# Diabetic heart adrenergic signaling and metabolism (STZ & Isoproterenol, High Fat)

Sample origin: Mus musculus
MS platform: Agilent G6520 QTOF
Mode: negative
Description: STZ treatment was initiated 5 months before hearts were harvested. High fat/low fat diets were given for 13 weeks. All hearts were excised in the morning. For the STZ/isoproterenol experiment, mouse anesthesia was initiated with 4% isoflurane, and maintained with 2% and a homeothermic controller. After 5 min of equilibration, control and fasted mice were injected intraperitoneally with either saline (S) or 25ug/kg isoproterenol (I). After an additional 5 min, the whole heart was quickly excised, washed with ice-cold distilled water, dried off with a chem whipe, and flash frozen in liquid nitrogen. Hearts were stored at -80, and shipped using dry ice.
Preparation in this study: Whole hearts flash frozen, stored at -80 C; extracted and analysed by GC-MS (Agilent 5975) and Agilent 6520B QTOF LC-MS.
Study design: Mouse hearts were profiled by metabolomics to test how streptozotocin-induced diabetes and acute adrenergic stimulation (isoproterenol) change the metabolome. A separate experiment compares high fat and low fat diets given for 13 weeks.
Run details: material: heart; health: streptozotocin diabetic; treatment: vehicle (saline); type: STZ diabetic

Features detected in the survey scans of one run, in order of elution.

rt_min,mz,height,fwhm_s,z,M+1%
6.25,764.520,8.3e2,11,1,62
6.25,733.462,8.2e2,37,-,-
6.26,159.093,3.1e3,20,-,-
6.26,722.462,1.6e3,45,-,-
6.26,895.580,9.3e2,56,-,-
6.26,146.009,8.9e2,9,-,-
6.28,825.513,4.0e3,52,-,-
6.28,211.072,1.8e3,42,-,-
6.30,658.549,1.0e3,102,-,-
6.30,287.203,8.6e2,13,-,-
6.31,869.553,4.0e3,51,1,48
6.31,780.524,2.7e3,52,-,-
6.31,877.564,1.6e3,58,-,-
6.33,887.588,9.5e2,15,-,-
6.33,177.081,9.0e2,20,-,-
6.35,243.035,1.6e3,27,-,-
6.35,157.112,9.7e2,43,-,-
6.36,727.440,1.0e3,12,-,-
6.38,721.458,2.5e3,48,-,-
6.38,211.072,1.8e3,5,-,-
6.40,851.550,4.7e3,73,-,-
6.40,875.564,1.4e3,42,-,-
6.40,813.511,1.0e3,47,-,-
6.41,285.086,2.6e3,145,-,-
6.41,730.457,1.1e3,30,-,-
6.43,173.088,2.3e3,15,-,-
6.43,763.512,1.3e3,16,-,-
6.44,874.562,2.4e3,52,-,-
6.44,806.525,1.3e3,68,-,-
6.44,208.058,1.1e3,30,-,-
6.49,730.463,1.1e3,29,-,-
6.49,1121.982,9.3e2,325,-,-
6.49,800.520,8.5e2,13,-,-
6.51,812.509,1.9e3,57,-,-
6.51,343.108,1.5e3,67,-,-
6.53,858.515,1.5e3,38,-,-
6.54,171.093,3.5e3,26,-,-
6.54,137.016,1.3e3,18,-,-
6.54,201.102,9.7e2,20,-,-
6.54,256.081,8.9e2,13,-,-
6.56,173.091,2.0e3,13,-,-
6.56,208.055,1.1e3,16,-,-
6.58,378.073,2.7e3,119,-,-
6.58,876.556,1.9e3,46,-,-
6.61,852.543,4.8e3,80,-,-
6.61,744.512,1.7e3,79,-,-
6.63,407.139,1.0e3,59,-,-
6.63,838.522,9.9e2,94,-,-
6.63,883.513,9.6e2,18,-,-
6.63,465.144,9.4e2,26,-,-
6.64,146.015,9.7e2,15,-,-
6.64,294.059,8.8e2,10,-,-
6.66,789.509,2.4e3,155,-,-
6.68,795.505,3.2e3,65,-,-
6.68,887.591,1.2e3,38,1,63
6.69,380.072,1.3e3,59,-,-
6.69,247.031,9.7e2,37,-,-
6.69,699.459,9.1e2,39,-,-
6.71,822.516,3.8e3,53,-,-
6.71,211.069,1.8e3,73,-,-
6.74,171.123,1.1e3,14,-,-
6.74,208.058,9.4e2,9,-,-
6.76,752.510,1.1e3,37,-,-
6.76,270.196,8.7e2,8,-,-
6.76,331.248,8.6e2,11,-,-
6.78,697.454,3.4e3,71,1,66
6.78,730.450,1.2e3,11,-,-
6.78,814.520,9.4e2,9,-,-
6.78,958.202,8.2e2,9,-,-
6.79,845.550,4.5e3,58,1,49
6.79,823.521,1.3e3,57,-,-
6.79,748.475,1.1e3,26,-,-
6.79,782.534,1.0e3,71,-,-
6.79,871.572,9.3e2,59,1,58
6.81,208.054,1.0e3,12,-,-
6.81,759.485,1.0e3,34,-,-
6.81,814.513,9.8e2,51,-,-
6.81,404.088,9.3e2,13,-,-
6.83,879.566,2.3e3,45,-,-
6.83,138.014,1.0e3,31,-,-
6.84,983.960,3.7e3,25,-,-
6.84,853.546,2.5e3,67,-,-
6.84,248.961,8.5e2,54,-,-
6.86,756.522,2.7e3,73,-,-
6.86,880.551,1.8e3,43,-,-
6.86,745.484,1.0e3,11,-,-
6.86,646.282,8.3e2,39,-,-
6.88,671.441,1.9e3,63,-,-
6.88,256.080,8.9e2,26,-,-
6.88,116.955,8.4e2,8,-,-
6.89,242.067,3.0e3,81,-,-
6.89,683.568,1.5e3,24,-,-
6.89,61.984,1.0e3,10,-,-
6.89,164.060,8.7e2,17,-,-
6.89,119.939,8.6e2,17,-,-
6.91,854.530,3.1e3,77,-,-
6.91,645.278,2.0e3,40,-,-
6.91,802.517,1.8e3,18,-,-
6.91,170.996,1.6e3,56,-,-
6.91,341.158,1.1e3,47,-,-
6.93,757.522,1.6e3,56,-,-
6.94,825.544,1.9e3,43,-,-
6.94,806.525,1.1e3,56,-,-
6.94,984.958,9.2e2,18,-,-
6.96,827.524,3.0e3,88,-,-
6.96,855.527,1.5e3,61,1,82
6.96,801.516,1.4e3,64,-,-
6.96,796.510,1.4e3,41,-,-
6.96,730.457,9.1e2,26,-,-
6.98,772.493,2.5e3,92,-,-
6.98,329.226,1.2e3,10,-,-
6.98,268.066,8.9e2,13,-,-
7.01,878.560,3.1e3,57,-,-
7.01,329.231,1.3e3,26,-,-
7.01,465.135,9.0e2,19,-,-
7.03,240.011,9.6e2,20,-,-
7.03,146.017,9.6e2,87,-,-
7.03,745.476,8.3e2,17,-,-
7.04,828.524,2.6e3,72,-,-
7.04,814.520,1.0e3,43,1,55
7.04,764.508,8.8e2,46,-,-
7.04,391.272,8.7e2,30,-,-
7.06,800.511,2.1e3,55,-,-
7.06,277.203,1.0e3,40,-,-
7.07,881.496,3.8e3,56,1,58
7.07,175.082,2.4e3,19,-,-
7.07,270.194,1.4e3,26,-,-
7.07,723.468,1.2e3,53,-,-
7.07,907.504,1.2e3,45,1,66
7.09,209.996,4.4e3,17,-,-
7.09,202.038,2.2e3,50,-,-
7.09,292.058,1.9e3,71,-,-
7.09,208.058,1.3e3,19,-,-
7.09,443.113,1.2e3,70,-,-
7.09,107.043,1.1e3,16,-,-
7.09,699.463,8.9e2,25,-,-
7.11,880.545,1.4e3,9,-,-
7.11,829.522,1.4e3,93,-,-
7.11,247.031,9.9e2,21,-,-
7.11,479.155,9.1e2,76,1,50
7.11,331.247,9.1e2,13,-,-
7.11,726.492,8.6e2,32,-,-
7.12,163.031,1.2e3,45,-,-
7.12,642.535,1.1e3,67,-,-
7.12,805.513,1.0e3,6,-,-
7.14,253.204,8.2e2,32,-,-
7.16,620.573,1.5e3,103,1,51
7.16,309.206,1.2e3,31,-,-
7.16,679.226,1.0e3,13,-,-
7.17,657.551,1.4e3,83,-,-
7.17,331.250,1.0e3,79,-,-
7.17,268.179,9.4e2,19,-,-
7.19,173.083,2.6e3,58,-,-
7.19,802.525,1.9e3,100,-,-
7.19,465.122,8.3e2,7,-,-
7.21,677.221,2.3e3,29,-,-
7.21,316.102,1.3e3,76,-,-
7.21,394.176,1.1e3,12,-,-
7.21,723.468,1.1e3,54,-,-
7.21,381.357,1.0e3,46,-,-
7.22,392.178,2.5e3,18,-,-
7.22,858.500,1.4e3,11,-,-
7.22,268.062,8.6e2,30,-,-
7.24,181.059,4.3e3,47,-,-
7.24,657.558,1.1e3,8,-,-
7.24,876.558,8.8e2,9,-,-
7.26,238.013,2.3e3,50,-,-
7.26,641.246,1.2e3,30,1,41
7.26,678.227,8.3e2,30,-,-
7.27,679.218,1.3e3,12,-,-
7.29,880.535,1.3e3,16,-,-
7.29,744.502,9.9e2,18,-,-
7.31,183.091,1.9e3,21,1,20
7.31,240.008,1.1e3,12,-,-
7.36,194.039,1.3e3,22,-,-
7.37,239.960,1.5e3,21,-,-
7.37,329.228,1.4e3,49,1,27
7.37,879.556,9.9e2,11,-,-
7.37,170.071,9.3e2,17,-,-
7.37,1102.975,8.2e2,14,-,-
7.39,830.526,9.9e2,12,-,-
7.39,796.506,9.3e2,41,-,-
7.39,331.247,8.4e2,12,-,-
7.41,139.976,1.9e3,42,-,-
7.42,845.540,2.3e3,32,-,-
7.42,240.005,9.2e2,16,-,-
7.44,751.518,3.3e3,103,1,41
7.46,930.504,1.2e3,16,-,-
7.46,116.956,9.7e2,25,-,-
7.46,711.913,8.7e2,47,-,-
7.47,841.524,1.3e3,6,-,-
7.49,822.526,1.2e3,18,-,-
7.49,803.527,1.1e3,104,-,-
7.51,599.210,1.8e3,15,-,-
7.51,258.907,1.0e3,40,-,-
7.51,157.076,9.6e2,9,-,-
7.52,597.279,2.1e3,24,-,-
7.52,828.532,2.0e3,38,-,-
7.52,482.100,9.5e2,38,-,-
7.52,247.029,8.6e2,12,-,-
7.57,800.520,1.7e3,43,-,-
7.57,442.116,1.3e3,68,-,-
7.57,851.552,1.3e3,24,-,-
7.59,220.107,1.1e3,28,-,-
7.61,682.565,1.2e3,54,-,-
7.61,848.543,8.8e2,31,-,-
7.62,237.077,1.5e3,10,-,-
7.62,391.269,9.7e2,36,-,-
7.62,227.125,9.4e2,22,-,-
7.64,721.471,1.5e3,57,-,-
7.64,271.087,1.3e3,56,-,-
7.64,841.539,1.1e3,18,-,-
7.64,878.557,1.1e3,25,-,-
7.64,909.517,1.0e3,62,1,72
7.64,538.488,9.0e2,30,-,-
7.66,176.035,1.5e3,148,-,-
7.66,635.185,1.3e3,81,-,-
7.66,202.042,9.3e2,5,-,-
7.67,173.086,2.0e3,15,-,-
7.69,165.045,3.1e3,13,1,16
7.69,374.156,1.5e3,8,-,-
7.69,271.084,1.0e3,22,-,-
7.71,596.502,3.4e3,46,-,-
7.71,258.909,1.1e3,37,-,-
7.71,821.500,1.0e3,25,-,-
7.72,805.462,1.7e3,35,-,-
7.72,142.042,1.2e3,14,-,-
7.74,120.034,1.5e3,19,-,-
7.74,806.488,1.1e3,7,-,-
7.74,132.061,8.8e2,7,-,-
7.75,134.052,1.3e3,13,-,-
7.77,441.114,3.3e3,82,-,-
7.77,483.097,3.2e3,54,-,-
7.77,171.093,1.1e3,23,-,-
7.77,855.527,1.1e3,18,-,-
7.77,227.188,9.6e2,40,-,-
7.77,834.509,8.4e2,9,-,-
7.79,777.532,2.2e3,116,-,-
7.79,597.505,1.3e3,44,-,-
7.79,571.267,1.2e3,19,-,-
7.80,154.937,1.5e3,134,-,-
7.80,135.999,1.3e3,10,-,-
7.80,215.021,8.3e2,34,-,-
7.82,149.051,4.4e3,13,1,14
7.82,797.505,2.5e3,47,1,54
7.82,172.948,2.0e3,138,-,-
7.82,115.069,1.9e3,14,-,-
7.82,599.212,1.6e3,27,-,-
7.82,173.084,1.3e3,10,-,-
7.82,738.481,1.3e3,91,1,52
7.82,592.340,8.8e2,63,-,-
7.84,764.490,1.3e3,58,-,-
7.84,778.531,1.3e3,84,-,-
7.84,855.545,8.9e2,19,-,-
7.84,122.961,8.9e2,8,-,-
7.85,769.489,9.9e2,26,-,-
7.85,248.960,9.5e2,42,-,-
7.85,746.486,9.0e2,52,-,-
7.85,726.511,8.8e2,28,-,-
7.89,256.223,1.9e3,49,-,-
7.89,658.549,1.3e3,81,-,-
7.89,851.533,8.4e2,20,-,-
7.90,443.112,1.6e3,70,-,-
7.90,465.116,8.4e2,12,-,-
7.92,854.554,1.6e3,23,-,-
7.92,832.527,1.3e3,66,-,-
7.92,132.065,1.2e3,18,-,-
7.94,743.514,9.9e2,17,-,-
7.94,188.093,9.1e2,30,-,-
7.95,211.068,1.3e3,13,-,-
7.95,407.142,8.8e2,19,-,-
7.97,211.114,8.3e2,6,-,-
7.99,769.477,1.1e3,21,-,-
7.99,171.091,1.1e3,10,-,-
8.00,881.528,1.0e3,5,-,-
8.00,831.484,8.4e2,26,-,-
8.00,147.038,8.4e2,16,-,-
8.02,870.534,3.6e3,36,1,53
8.02,194.037,8.9e2,11,-,-
8.04,277.204,1.1e3,52,-,-
8.04,122.960,1.1e3,26,-,-
8.04,171.095,1.0e3,8,-,-
8.04,572.220,9.4e2,18,-,-
8.05,330.952,1.0e3,9,-,-
8.05,170.073,9.9e2,13,-,-
8.05,739.482,9.1e2,18,-,-
8.07,141.005,1.4e3,9,-,-
8.07,541.115,9.5e2,25,-,-
8.09,869.537,3.8e3,41,-,-
8.09,642.534,8.9e2,25,-,-
8.10,599.477,2.2e3,35,-,-
8.10,285.093,1.8e3,23,-,-
8.10,780.512,8.7e2,23,-,-
8.10,289.041,8.6e2,18,-,-
8.12,183.953,3.7e3,17,-,-
8.12,775.513,2.0e3,47,-,-
8.12,830.492,1.8e3,30,-,-
8.12,896.552,1.4e3,49,-,-
8.12,840.538,1.2e3,11,-,-
8.12,661.256,1.1e3,11,1,37
8.12,563.499,9.5e2,20,-,-
8.14,328.948,2.3e3,15,-,-
8.14,194.040,9.9e2,11,-,-
8.14,668.549,9.0e2,37,-,-
8.15,965.967,1.8e3,149,-,-
8.15,330.947,1.4e3,9,-,-
8.15,865.546,1.4e3,44,-,-
8.15,856.507,8.7e2,18,-,-
8.15,601.474,8.4e2,31,-,-
8.17,895.554,3.5e3,43,-,-
8.17,539.117,2.1e3,27,-,-
8.17,789.505,1.8e3,26,-,-
8.17,475.940,1.4e3,12,-,-
8.17,206.036,1.2e3,12,-,-
8.19,171.091,1.0e3,11,-,-
8.19,826.544,9.0e2,11,-,-
8.20,211.121,4.0e3,16,-,-
8.20,580.946,1.6e3,14,-,-
8.20,116.954,1.1e3,53,-,-
8.20,628.518,9.2e2,42,-,-
8.20,915.551,8.7e2,22,1,44
8.22,881.537,2.2e3,29,1,57
8.22,562.495,1.9e3,36,-,-
8.22,907.551,1.1e3,30,-,-
8.24,833.492,2.6e3,78,-,-
8.24,558.966,2.3e3,21,-,-
8.24,711.956,1.4e3,8,-,-
8.24,872.510,1.3e3,34,1,48
8.24,836.975,1.1e3,11,-,-
8.24,292.972,1.1e3,24,-,-
8.24,931.551,9.7e2,29,1,57
8.25,163.990,3.6e3,28,-,-
8.25,421.208,2.4e3,70,-,-
8.25,410.110,2.0e3,29,-,-
8.25,329.221,1.9e3,22,-,-
8.25,937.974,1.1e3,73,-,-
8.25,830.967,8.7e2,18,-,-
8.27,814.996,3.1e3,16,1,29
8.27,433.956,1.6e3,19,-,-
8.27,691.959,9.9e2,16,-,-
8.27,408.130,9.2e2,21,-,-
8.29,859.502,4.4e3,57,1,50
8.29,237.079,3.6e3,52,-,-
8.29,600.471,1.9e3,34,-,-
8.29,834.495,1.6e3,54,-,-
8.29,689.986,1.4e3,11,-,-
8.29,236.080,1.4e3,15,-,-
8.29,145.980,1.2e3,28,-,-
8.29,184.087,1.1e3,15,-,-
8.29,599.210,1.0e3,11,-,-
8.30,391.268,3.6e3,18,-,-
8.30,419.978,2.2e3,21,-,-
8.30,808.987,2.0e3,17,1,29
8.30,629.154,1.9e3,37,-,-
8.30,940.005,1.7e3,19,1,30
8.30,1104.559,9.5e2,27,-,-
8.30,120.030,8.3e2,40,-,-
8.32,310.982,1.2e3,21,-,-
8.32,816.004,9.7e2,19,-,-
8.32,775.141,9.3e2,15,-,-
8.34,390.153,1.0e3,13,-,-
8.34,861.508,8.5e2,49,-,-
8.35,1065.021,1.5e3,25,1,35
8.35,392.271,1.1e3,19,-,-
8.35,630.152,1.0e3,56,-,-
8.37,536.985,3.0e3,34,-,-
8.37,544.989,2.8e3,25,1,16
8.37,934.001,9.0e2,19,-,-
8.38,538.983,1.1e3,34,-,-
8.40,787.007,2.0e3,50,-,-
8.40,422.084,1.0e3,19,-,-
8.42,1190.036,1.2e3,12,-,-
8.43,423.077,3.4e3,18,-,-
8.43,789.005,9.3e2,51,-,-
8.45,912.018,1.5e3,47,-,-
8.45,525.006,1.1e3,16,-,-
8.45,135.036,1.0e3,17,-,-
8.47,192.049,1.1e3,14,-,-
8.48,341.069,2.6e3,13,1,23
8.48,192.053,1.5e3,19,-,-
8.48,202.097,1.3e3,14,-,-
8.53,280.221,1.7e3,4,-,-
8.57,108.005,1.3e3,29,-,-
8.60,1023.989,3.3e3,9,-,-
8.60,136.883,9.1e2,32,-,-
8.62,149.019,1.1e3,12,-,-
8.63,502.030,4.3e3,39,-,-
8.65,1003.071,1.9e3,30,-,-
8.65,1025.028,1.4e3,11,-,-
8.65,1138.072,9.6e2,34,-,-
8.67,376.017,2.9e3,41,-,-
8.67,1064.081,1.7e3,28,-,-
8.68,503.026,3.1e3,41,-,-
8.68,1073.571,1.9e3,37,-,-
8.68,1127.582,1.0e3,25,2,196
8.68,881.530,9.5e2,9,-,-
8.70,1062.081,3.5e3,27,-,-
8.70,1189.091,2.6e3,28,-,-
8.70,1146.565,8.7e2,20,-,-
8.72,228.148,4.2e3,12,-,-
